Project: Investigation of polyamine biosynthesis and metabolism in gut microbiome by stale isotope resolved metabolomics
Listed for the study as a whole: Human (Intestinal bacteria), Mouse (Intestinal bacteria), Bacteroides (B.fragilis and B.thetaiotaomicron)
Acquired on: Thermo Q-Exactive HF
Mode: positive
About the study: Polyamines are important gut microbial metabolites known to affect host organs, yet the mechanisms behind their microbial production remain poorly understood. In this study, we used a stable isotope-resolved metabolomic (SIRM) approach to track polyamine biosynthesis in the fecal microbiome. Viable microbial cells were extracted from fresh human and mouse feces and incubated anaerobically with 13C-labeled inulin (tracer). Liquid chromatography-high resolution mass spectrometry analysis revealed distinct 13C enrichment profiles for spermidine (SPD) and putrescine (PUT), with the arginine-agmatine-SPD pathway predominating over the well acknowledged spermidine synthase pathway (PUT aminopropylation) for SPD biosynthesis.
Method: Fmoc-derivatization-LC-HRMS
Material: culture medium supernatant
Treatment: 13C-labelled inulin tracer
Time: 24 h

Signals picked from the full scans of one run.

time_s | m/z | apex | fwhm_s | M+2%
34 | 141.958 | 2.7e6 | 1 | -
34 | 116.972 | 1.8e6 | 1 | -
34 | 112.967 | 1.6e6 | 1 | -
34 | 121.101 | 1.3e6 | 1 | -
34 | 184.985 | 1.1e6 | 1 | -
34 | 149.045 | 1.0e6 | 7 | -
34 | 138.980 | 9.4e5 | 1 | -
34 | 154.967 | 8.7e5 | 1 | -
34 | 182.961 | 8.7e5 | 1 | -
34 | 118.967 | 7.6e5 | 1 | -
34 | 125.964 | 6.6e5 | 1 | -
34 | 161.969 | 6.5e5 | 1 | -
34 | 140.995 | 5.2e5 | 1 | -
34 | 133.974 | 5.0e5 | 1 | -
34 | 282.050 | 5.0e5 | 7 | -
34 | 130.008 | 2.0e6 | 3 | -
34 | 225.060 | 5.7e5 | 8 | -
34 | 200.972 | 4.8e5 | 2 | -
35 | 136.021 | 1.4e6 | 2 | -
35 | 117.091 | 5.0e5 | 8 | -
35 | 100.084 | 5.9e5 | 2 | -
35 | 116.053 | 2.8e6 | 8 | 4
35 | 91.039 | 2.1e6 | 8 | -
35 | 130.966 | 1.2e6 | 7 | -
35 | 120.024 | 8.1e5 | 7 | -
35 | 75.027 | 5.3e5 | 7 | -
35 | 148.977 | 5.1e5 | 7 | -
35 | 103.076 | 4.9e5 | 8 | -
36 | 81.070 | 2.8e6 | 2 | -
36 | 121.065 | 7.7e5 | 3 | -
36 | 101.096 | 1.8e6 | 3 | -
36 | 115.112 | 1.5e6 | 3 | -
36 | 143.143 | 1.1e6 | 3 | -
36 | 391.284 | 1.0e6 | 8 | -
36 | 137.132 | 9.9e5 | 8 | -
36 | 300.060 | 9.8e5 | 8 | -
36 | 87.081 | 9.6e5 | 8 | -
36 | 159.065 | 6.9e5 | 8 | -
36 | 137.060 | 6.0e5 | 6 | -
36 | 135.117 | 1.8e6 | 5 | -
36 | 205.086 | 1.4e6 | 8 | -
36 | 121.101 | 1.1e6 | 2 | -
36 | 83.086 | 9.9e5 | 8 | -
36 | 150.027 | 8.6e5 | 8 | -
36 | 298.081 | 8.3e5 | 8 | -
36 | 224.063 | 7.9e5 | 8 | 6
36 | 301.058 | 7.6e5 | 7 | -
36 | 111.117 | 7.2e5 | 8 | -
36 | 225.043 | 6.1e5 | 8 | -
36 | 271.263 | 5.5e5 | 8 | -
36 | 355.069 | 5.1e5 | 8 | -
36 | 176.013 | 5.0e5 | 6 | -
37 | 79.055 | 2.8e6 | 3 | -
37 | 171.149 | 2.8e6 | 8 | -
37 | 371.101 | 2.7e6 | 8 | 19
37 | 214.089 | 1.0e6 | 8 | -
37 | 97.102 | 8.8e5 | 8 | -
37 | 123.044 | 6.4e5 | 7 | -
37 | 123.117 | 6.1e5 | 4 | -
37 | 125.096 | 5.1e5 | 8 | -
37 | 279.159 | 2.9e6 | 8 | -
37 | 136.021 | 2.0e6 | 3 | -
37 | 113.096 | 7.5e5 | 8 | -
37 | 129.127 | 1.3e6 | 8 | -
37 | 143.143 | 1.1e6 | 2 | -
38 | 81.070 | 3.0e6 | 2 | -
38 | 114.091 | 2.4e6 | 8 | -
38 | 108.053 | 1.5e6 | 8 | -
38 | 121.101 | 1.1e6 | 2 | -
38 | 113.964 | 1.1e6 | 3 | -
38 | 130.008 | 9.9e5 | 2 | -
38 | 115.075 | 5.2e5 | 7 | -
38 | 85.065 | 1.2e6 | 8 | -
38 | 87.045 | 9.4e5 | 8 | -
38 | 102.092 | 7.1e5 | 8 | -
38 | 145.122 | 6.6e5 | 7 | -
38 | 149.977 | 6.3e5 | 8 | -
38 | 88.076 | 6.1e5 | 8 | -
38 | 102.128 | 6.0e5 | 8 | -
38 | 111.081 | 5.3e5 | 8 | -
38 | 95.086 | 8.7e5 | 8 | -
39 | 139.112 | 2.1e6 | 8 | -
39 | 121.065 | 1.1e6 | 3 | -
39 | 127.112 | 1.0e6 | 6 | -
39 | 109.101 | 8.5e5 | 8 | -
39 | 130.123 | 6.5e5 | 6 | -
39 | 143.107 | 6.3e5 | 8 | -
39 | 181.065 | 6.0e5 | 8 | -
39 | 280.162 | 5.0e5 | 8 | -
39 | 136.021 | 2.1e6 | 4 | -
39 | 80.050 | 1.5e6 | 7 | -
39 | 143.143 | 1.0e6 | 3 | -
39 | 97.065 | 7.9e5 | 8 | -
39 | 100.011 | 6.9e5 | 5 | -
39 | 123.117 | 6.4e5 | 4 | -
39 | 179.085 | 5.7e5 | 8 | -
39 | 135.080 | 5.3e5 | 7 | -
40 | 121.101 | 9.8e5 | 3 | -
40 | 211.984 | 5.7e5 | 3 | -
40 | 116.962 | 5.5e5 | 3 | -
